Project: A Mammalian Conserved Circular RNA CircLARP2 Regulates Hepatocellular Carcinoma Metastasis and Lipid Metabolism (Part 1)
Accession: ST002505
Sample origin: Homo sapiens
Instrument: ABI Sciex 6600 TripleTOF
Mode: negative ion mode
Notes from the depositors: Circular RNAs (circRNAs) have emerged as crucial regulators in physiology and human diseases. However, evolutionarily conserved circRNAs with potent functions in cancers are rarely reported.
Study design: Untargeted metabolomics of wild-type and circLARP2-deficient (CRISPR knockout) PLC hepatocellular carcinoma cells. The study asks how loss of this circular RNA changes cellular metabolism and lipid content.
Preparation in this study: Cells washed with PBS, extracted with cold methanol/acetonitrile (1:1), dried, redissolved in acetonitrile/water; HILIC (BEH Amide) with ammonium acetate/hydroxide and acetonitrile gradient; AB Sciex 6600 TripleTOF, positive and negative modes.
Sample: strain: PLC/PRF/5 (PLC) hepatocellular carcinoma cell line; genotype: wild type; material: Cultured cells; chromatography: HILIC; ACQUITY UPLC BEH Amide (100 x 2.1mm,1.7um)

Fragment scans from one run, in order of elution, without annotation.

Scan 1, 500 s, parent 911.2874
96.971 80
179.055 320
341.107 240
383.111 160
485.137 320
748.116 240
827.252 512
827.292 160
851.206 160
911.280 999

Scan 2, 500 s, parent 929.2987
323.089 56
341.104 114
380.013 129
485.152 279
827.264 523
869.270 968
870.293 70
911.276 999
912.273 90
929.294 763

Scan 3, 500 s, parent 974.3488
425.077 135
628.155 374
731.241 135
811.209 999
855.262 180
869.274 225
911.263 135
914.307 518
929.269 225
974.337 265

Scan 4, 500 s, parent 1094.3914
851.198 73
851.243 73
911.263 73
914.337 73
931.180 110
975.201 73
1034.208 73
1034.263 210
1035.252 73
1094.396 999

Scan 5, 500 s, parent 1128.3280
911.280 7
911.297 7
929.256 17
929.281 22
945.202 7
1094.386 10
1124.720 7
1124.758 10
1128.314 999

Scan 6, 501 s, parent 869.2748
78.960 7
280.034 7
341.104 7
425.126 7
544.863 7
686.712 7
707.210 14
707.240 21
866.553 14
869.265 999

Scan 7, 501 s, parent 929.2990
179.062 61
323.089 61
341.101 76
485.149 236
827.243 467
869.261 999
870.293 96
911.204 74
911.280 895
929.307 623

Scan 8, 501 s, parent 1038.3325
179.059 33
194.942 33
341.099 33
341.119 33
485.140 33
855.236 50
869.257 50
929.298 50
937.256 50
1038.319 999

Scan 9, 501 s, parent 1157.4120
194.942 76
811.184 76
914.273 115
994.302 360
1038.283 191
1038.333 265
1097.381 999
1098.345 76

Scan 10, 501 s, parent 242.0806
59.016 943
78.962 999
168.046 50

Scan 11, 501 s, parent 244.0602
59.016 107
60.994 364
78.960 999
95.962 581
96.972 260
122.990 68
123.992 110
152.016 43
167.042 44

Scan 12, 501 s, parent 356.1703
59.011 72
60.991 215
78.958 999
95.960 359
96.964 143
96.976 215
123.994 215
131.083 359
134.044 143
173.102 143

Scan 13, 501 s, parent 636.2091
59.012 500
96.969 500
113.024 500
161.038 500
168.039 999
178.976 500
179.068 500
242.073 500
269.987 500
280.029 500

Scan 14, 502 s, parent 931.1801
280.034 84
565.060 593
748.081 167
748.116 999
749.115 167
829.277 334
871.255 334
871.284 545
913.283 494
931.175 334

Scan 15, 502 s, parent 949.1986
198.915 52
216.921 104
280.034 104
322.902 52
565.047 343
583.055 508
748.120 363
766.137 999
931.175 104
949.197 358

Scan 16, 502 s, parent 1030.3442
194.936 155
194.950 155
748.089 155
827.247 466
848.109 311
869.257 311
869.290 311
911.276 621
929.298 999
929.328 873

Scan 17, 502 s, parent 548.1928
78.960 316
96.968 316
122.983 999
168.040 380
202.954 190
248.005 63
262.023 253
279.162 63
280.029 253
306.049 190

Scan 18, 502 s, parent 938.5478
96.966 500
122.983 500
176.936 999
280.032 999
572.005 500

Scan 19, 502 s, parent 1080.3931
96.972 500
194.942 250
280.036 500
938.521 999
938.590 250
988.293 250
988.320 250
1035.242 250
1062.349 750

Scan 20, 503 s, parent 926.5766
96.969 235
176.936 319
194.944 860
280.039 592
378.010 222
561.062 264
646.172 483
744.139 844
829.228 764
926.575 999

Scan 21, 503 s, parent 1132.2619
280.032 171
748.096 171
748.135 171
766.074 171
766.090 171
926.584 171
931.179 876
949.175 999
1072.357 283
1072.380 224

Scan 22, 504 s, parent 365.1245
59.016 86
78.962 999
96.969 343
111.005 86
168.033 86
168.039 172
182.029 86
182.059 172
182.067 86
266.996 86

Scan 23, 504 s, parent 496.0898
96.968 45
111.009 999
112.014 45
114.057 45
155.012 45
173.006 45
238.891 45
272.090 67

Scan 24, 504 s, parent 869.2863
111.008 999
318.862 500
496.083 500
501.940 500
686.197 999

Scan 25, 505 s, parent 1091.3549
503.153 28
647.184 57
989.310 92
1031.327 559
1032.297 57
1032.329 57
1073.333 372
1074.300 43
1074.356 43
1091.343 999

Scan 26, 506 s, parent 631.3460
204.996 400
265.048 400
272.096 400
384.173 400
428.214 599
447.994 400
448.006 400
569.307 400
587.317 999
613.343 599

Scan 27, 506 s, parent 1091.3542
485.143 30
989.288 89
989.319 74
1031.318 656
1032.324 90
1073.338 429
1074.332 62
1091.343 999

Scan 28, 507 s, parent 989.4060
96.969 98
161.042 49
341.109 98
413.122 49
467.139 146
485.137 195
485.171 49
503.152 146
575.172 146
989.403 999

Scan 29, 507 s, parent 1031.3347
467.139 8
788.091 8
848.113 8
953.132 8
971.080 8
971.154 16
971.198 8
972.157 8
989.314 8
1031.322 999

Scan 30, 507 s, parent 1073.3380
125.027 30
341.104 40
341.119 30
485.146 83
503.156 30
647.205 73
989.323 252
990.305 40
990.335 40
1073.333 999

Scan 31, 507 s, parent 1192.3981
989.305 60
989.323 60
1031.331 60
1073.328 150
1073.365 90
1091.343 999
1092.313 60
1092.350 60
1174.199 60

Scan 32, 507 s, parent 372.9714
78.959 999
111.009 999

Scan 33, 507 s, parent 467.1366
113.024 999
125.021 999
254.080 999
272.089 999

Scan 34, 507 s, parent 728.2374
96.969 749
113.021 250
122.983 500
168.042 749
178.974 749
242.943 500
280.032 500
381.995 999
485.149 500
565.054 999

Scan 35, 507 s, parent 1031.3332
463.653 8
571.481 8
868.064 8
869.265 16
971.115 8
989.363 8
989.411 16
989.504 8
1028.048 8
1031.335 999

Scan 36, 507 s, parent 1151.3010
96.968 129
280.025 129
989.314 129
1031.263 129
1031.313 999
1031.335 815
1059.850 129
1073.319 257
1091.102 129
1091.380 386

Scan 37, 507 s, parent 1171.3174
194.944 48
988.006 48
1031.299 48
1031.331 48
1151.277 48
1171.326 999

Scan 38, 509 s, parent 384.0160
78.958 500
85.026 250
96.975 250
111.008 999
201.025 250
324.054 250

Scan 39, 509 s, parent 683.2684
219.108 147
221.059 440
261.125 999
261.137 147
343.131 147
397.947 147
402.007 147
485.192 587
605.261 293
605.303 587

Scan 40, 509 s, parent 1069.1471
519.935 200
685.000 200
702.997 400
868.051 599
868.096 400
868.117 400
886.036 400
886.065 599
886.073 799
1069.161 999

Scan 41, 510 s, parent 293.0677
67.017 70
78.963 231
96.972 999
111.014 377
131.080 105
173.107 105
176.938 105
195.048 70
220.147 70
221.153 105

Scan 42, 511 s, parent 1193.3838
1092.364 12
1189.618 12
1193.377 999

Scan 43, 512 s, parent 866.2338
78.960 152
96.969 770
176.940 178
194.946 550
280.036 999
402.015 93
499.898 93
605.288 119
682.964 93
683.000 93

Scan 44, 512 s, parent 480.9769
78.960 123
160.009 368
179.051 245
197.056 245
210.088 245
254.080 245
272.084 245
272.101 491
306.076 368
444.944 999

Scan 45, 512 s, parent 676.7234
125.020 473
125.031 315
161.051 315
179.053 631
263.075 473
323.091 473
341.114 473
383.116 473
596.186 631
606.070 999

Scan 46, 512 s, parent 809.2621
179.060 999
263.072 500
323.098 999
341.114 999
425.131 500
485.148 999
665.197 999
737.240 999
791.233 999
809.271 999

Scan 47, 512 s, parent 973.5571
179.045 500
809.223 500
809.375 500
811.239 999

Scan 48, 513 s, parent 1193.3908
973.519 17
973.554 17
973.585 9
974.484 9
974.571 9
1010.158 9
1189.617 9
1193.381 999

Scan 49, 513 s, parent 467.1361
74.024 250
78.959 250
89.018 250
101.023 250
111.008 250
128.033 250
143.044 250
153.060 500
162.024 250
304.061 999

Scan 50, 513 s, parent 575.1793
89.025 333
179.062 999
221.063 666
221.073 333
383.102 333
434.125 333
485.201 666
540.198 333

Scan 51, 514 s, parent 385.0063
59.015 47
78.958 95
85.028 47
96.965 71
111.008 999
129.016 71
155.015 71
174.987 71
199.002 118
217.014 152

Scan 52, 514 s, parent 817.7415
96.972 881
179.051 165
179.062 275
263.075 220
341.106 275
485.155 275
503.158 275
665.201 220
677.211 999
677.716 503

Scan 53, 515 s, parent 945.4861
111.006 36
830.406 36
927.473 36
945.490 999

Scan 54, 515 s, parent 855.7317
78.960 242
96.969 999
756.200 68
855.725 68

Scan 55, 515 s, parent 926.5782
96.969 30
194.942 30
216.921 16
336.093 16
378.012 16
524.089 16
561.066 30
646.165 46
744.143 46
926.566 999

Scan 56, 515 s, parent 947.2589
78.958 96
96.970 261
176.931 147
194.948 999
280.029 362
855.737 96
898.767 96
926.571 243
927.572 96
947.271 147

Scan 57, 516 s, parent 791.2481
125.022 472
179.058 213
263.072 171
323.091 128
467.130 171
485.139 128
485.158 128
647.165 171
647.197 999
791.237 588

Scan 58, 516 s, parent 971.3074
263.072 250
323.093 250
341.119 250
486.158 500
647.183 500
827.270 999
828.281 500
899.276 749
953.292 500
971.306 999

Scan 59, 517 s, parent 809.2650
179.055 296
323.099 380
341.103 290
413.124 195
467.136 195
485.152 999
647.190 262
647.205 268
665.187 195
665.212 340

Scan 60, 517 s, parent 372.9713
59.012 112
67.016 56
78.957 168
96.972 112
111.011 999
112.039 56
129.019 112
155.017 112
198.953 224
199.002 112

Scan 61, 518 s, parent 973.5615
323.018 999
341.096 999
606.995 999
628.144 999
791.807 999
809.236 999
809.268 999
811.220 999

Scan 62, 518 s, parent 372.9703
59.015 232
78.962 179
85.031 66
111.006 999
112.039 44
129.025 44
154.993 88
155.014 66
198.949 110
199.002 66

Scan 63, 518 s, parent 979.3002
78.960 197
96.969 999
280.034 197
805.950 295
805.974 492
837.227 394
837.251 394
928.745 661
929.259 492
979.298 718

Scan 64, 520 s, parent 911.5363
341.109 14
447.055 14
544.921 14
545.958 14
565.050 14
668.148 14
748.119 22
782.488 22
851.222 22
911.530 999

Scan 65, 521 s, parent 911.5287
176.933 12
363.002 12
425.082 12
565.057 19
631.053 12
639.909 12
729.031 24
748.112 19
782.476 19
911.530 999

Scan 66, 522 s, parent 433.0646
59.015 163
183.002 163
257.045 163
262.071 407
280.074 999
294.026 163
296.058 163
312.047 244
314.065 325
346.037 244

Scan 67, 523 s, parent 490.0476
78.959 374
122.988 229
134.045 229
166.960 229
166.973 541
214.017 229
280.076 291
296.041 999
314.063 957
472.051 458

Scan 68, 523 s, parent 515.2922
114.021 80
131.048 126
166.099 41
201.139 37
215.157 98
382.254 182
400.266 544
401.256 33
497.279 89
515.287 999

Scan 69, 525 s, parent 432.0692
59.016 157
96.968 157
128.035 157
262.066 200
279.073 371
280.081 271
313.068 200
314.058 999
345.031 200
346.042 257

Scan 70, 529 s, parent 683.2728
61.988 44
119.039 44
150.057 72
168.066 44
261.130 999
343.146 56
412.191 144
490.163 56
605.282 862
606.292 56

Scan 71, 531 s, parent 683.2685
119.039 70
150.057 72
261.130 999
343.152 55
412.183 77
605.289 690
683.270 104

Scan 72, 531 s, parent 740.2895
155.050 102
401.120 53
433.121 53
435.130 53
467.085 53
611.138 68
706.287 262
722.172 53
722.194 53
740.292 999

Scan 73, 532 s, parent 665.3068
119.033 50
150.061 64
261.130 999
300.862 50
318.867 64
605.286 229

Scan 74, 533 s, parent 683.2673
119.036 66
150.052 51
243.119 70
261.128 999
343.147 84
412.194 43
490.179 42
605.279 648
639.276 43
683.262 124

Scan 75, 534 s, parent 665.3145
119.036 63
150.061 63
168.070 63
219.112 91
243.119 66
261.132 999
318.875 101
343.152 49
412.194 49
605.279 280

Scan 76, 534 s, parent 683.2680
150.059 50
243.116 45
261.130 999
262.132 81
343.157 51
412.191 91
430.208 42
605.293 652
683.266 126

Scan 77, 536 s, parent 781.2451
261.132 170
579.923 104
598.773 104
605.282 999
605.323 170
606.302 104
639.272 104
683.254 999
684.254 170
781.254 104

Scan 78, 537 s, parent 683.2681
114.056 44
119.034 73
150.057 120
261.132 999
343.144 84
412.194 84
605.289 921
606.285 93
639.279 72
683.262 139

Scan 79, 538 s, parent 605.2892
176.936 51
261.137 228
272.957 157
282.038 357
300.051 114
305.017 69
323.030 288
362.004 344
384.983 999
402.997 417

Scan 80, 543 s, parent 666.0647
119.036 149
150.064 95
261.132 999
262.134 567
318.872 95
343.146 149
413.190 95
482.957 149
606.267 149
606.292 419

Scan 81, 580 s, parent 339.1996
59.013 216
61.991 216
96.958 108
96.969 108
176.933 108
178.054 108
183.017 216
196.924 108
320.885 216
339.199 999

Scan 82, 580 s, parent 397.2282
59.015 500
78.959 500
96.957 999
96.965 999
232.913 500
258.853 500
258.873 500
339.209 999
379.856 500

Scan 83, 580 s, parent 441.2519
78.953 333
96.965 333
112.040 666
276.941 333
344.819 333
344.838 333
362.863 333
397.229 999
397.240 666
405.820 333

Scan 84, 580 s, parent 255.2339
61.991 500
78.919 250
78.960 999
80.914 749
131.086 749
154.951 500
156.930 250
218.891 250
236.901 250

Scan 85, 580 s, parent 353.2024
59.013 192
59.018 128
78.957 128
96.958 255
99.060 128
128.034 64
143.049 319
177.032 128
188.938 192
353.201 999

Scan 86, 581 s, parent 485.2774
96.968 500
220.900 500
302.891 500
311.166 500
353.188 999
366.004 500
382.847 500
384.862 500
384.881 500
406.822 500

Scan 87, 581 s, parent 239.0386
61.987 325
64.956 217
74.007 891
74.996 217
78.960 434
93.047 217
120.011 325
137.034 217
154.063 999
158.923 217

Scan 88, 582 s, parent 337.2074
42.998 200
59.012 200
78.962 400
96.959 400
96.970 400
274.887 799
275.878 400
318.874 400
318.892 999
319.901 400

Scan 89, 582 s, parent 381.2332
42.003 173
59.017 173
78.959 173
96.958 347
96.970 347
280.897 347
318.887 347
344.832 347
362.898 347
381.229 999

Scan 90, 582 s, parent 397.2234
59.014 75
61.989 150
78.959 150
96.950 75
176.038 75
181.040 75
360.818 150
378.846 150
381.237 150
397.226 999

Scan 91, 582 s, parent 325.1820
43.001 165
59.014 247
78.960 165
96.968 165
122.986 82
128.039 82
180.919 82
183.010 165
262.870 165
325.183 999

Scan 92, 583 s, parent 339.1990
59.016 156
61.989 195
78.953 39
78.960 117
276.873 78
302.842 78
302.857 117
320.885 78
325.183 117
339.196 999

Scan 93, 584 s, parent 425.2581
61.989 83
78.960 127
128.031 83
134.053 127
143.049 83
153.065 83
179.043 166
304.063 127
312.943 127
425.255 999

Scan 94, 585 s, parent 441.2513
42.998 85
78.959 161
280.916 161
340.870 246
341.861 246
341.877 161
353.193 161
404.829 161
423.854 161
441.253 999

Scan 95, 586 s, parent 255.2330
59.012 70
61.987 70
78.960 135
80.915 135
81.047 70
131.081 135
136.937 70
154.945 269
218.879 135
255.237 999

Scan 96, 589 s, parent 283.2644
78.957 500
283.264 999

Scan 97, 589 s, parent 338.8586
59.012 500
78.959 999
183.010 999
276.880 500
320.890 500

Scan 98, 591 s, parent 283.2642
59.016 999
60.994 500
61.985 999
156.012 500
198.949 500
216.915 500

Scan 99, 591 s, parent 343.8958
61.987 500
78.955 250
176.033 250
176.048 500
258.920 749
278.941 250
283.264 999
284.244 250
284.263 500

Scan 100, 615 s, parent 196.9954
59.016 204
61.990 130
76.972 324
119.016 166
134.865 130
136.937 166
137.024 130
160.974 194
178.893 166
178.980 999
